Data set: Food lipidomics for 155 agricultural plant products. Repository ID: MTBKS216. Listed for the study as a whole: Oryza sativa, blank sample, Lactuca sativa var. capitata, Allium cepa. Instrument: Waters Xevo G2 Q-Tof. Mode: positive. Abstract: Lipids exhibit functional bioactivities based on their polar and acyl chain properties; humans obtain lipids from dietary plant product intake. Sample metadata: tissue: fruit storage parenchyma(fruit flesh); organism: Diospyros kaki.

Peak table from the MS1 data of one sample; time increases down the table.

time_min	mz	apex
5.22	114.094	2.4e2
5.23	125.110	3.0e2
5.23	714.499	2.6e2
5.23	788.627	5.3e2
5.23	784.584	5.0e2
5.23	207.162	2.8e2
5.24	624.559	7.5e2
5.24	301.217	6.1e2
5.24	812.602	5.0e2
5.24	338.341	4.5e2
5.24	199.172	4.0e2
5.24	188.961	6.8e2
5.24	569.425	5.1e2
5.24	279.150	4.8e2
5.24	756.532	4.2e2
5.24	642.501	2.5e2
5.25	868.672	7.8e2
5.25	601.495	4.3e2
5.26	882.647	5.9e2
5.26	169.137	5.7e2
5.26	167.032	4.5e2
5.26	949.748	4.0e2
5.26	1018.770	3.8e2
5.26	638.565	3.3e2
5.26	733.564	3.0e2
5.26	690.490	2.6e2
5.27	950.591	3.5e2
5.27	759.559	3.5e2
5.28	554.448	7.5e2
5.28	170.132	7.5e2
5.28	171.150	6.2e2
5.28	850.691	4.0e2
5.28	977.813	3.9e2
5.28	785.578	3.3e2
5.28	883.630	3.2e2
5.28	875.743	2.5e2
5.29	883.653	5.9e2
5.29	931.766	4.4e2
5.29	875.717	3.2e2
5.29	783.583	2.6e2
5.29	125.105	2.5e2
5.29	793.605	2.3e2
5.30	171.147	4.8e2
5.30	207.157	3.5e2
5.30	153.122	3.2e2
5.30	147.926	3.1e2
5.30	847.626	2.9e2
5.30	802.612	2.5e2
5.31	714.513	2.8e2
5.31	1024.718	2.5e2
5.32	427.378	7.4e2
5.33	761.588	6.4e2
5.33	183.151	5.8e2
5.33	688.481	2.8e2
5.33	662.574	2.8e2
5.33	1023.694	2.7e2
5.33	783.549	2.3e2
5.34	758.570	7.6e2
5.34	111.094	4.2e2
5.34	301.212	2.7e2
5.34	758.552	4.9e2
5.34	151.119	4.3e2
5.34	756.563	4.3e2
5.34	793.623	2.3e2
5.35	598.474	3.3e2
5.35	840.635	3.3e2
5.35	775.617	2.7e2
5.35	125.111	2.4e2
5.35	782.554	5.1e2
5.35	788.601	5.0e2
5.35	784.587	5.0e2
5.35	139.122	4.9e2
5.35	114.092	2.6e2
5.35	155.116	2.5e2
5.35	190.959	7.0e2
5.35	846.633	4.6e2
5.36	653.559	6.5e2
5.36	686.208	5.1e2
5.36	599.476	2.6e2
5.36	789.632	2.6e2
5.37	684.198	7.8e2
5.37	829.684	5.2e2
5.37	801.630	5.1e2
5.37	685.186	4.3e2
5.37	728.639	2.8e2
5.37	601.534	2.4e2
5.38	314.281	6.4e2
5.38	149.929	6.2e2
5.38	597.547	2.5e2
5.39	392.285	4.2e2
5.39	846.595	2.4e2
5.40	850.675	7.5e2
5.40	732.556	3.8e2
5.40	199.178	3.0e2
5.42	800.603	7.1e2
5.42	554.442	4.3e2
5.42	756.564	3.9e2
5.42	817.647	3.4e2
5.43	683.583	4.5e2
5.43	755.645	4.3e2
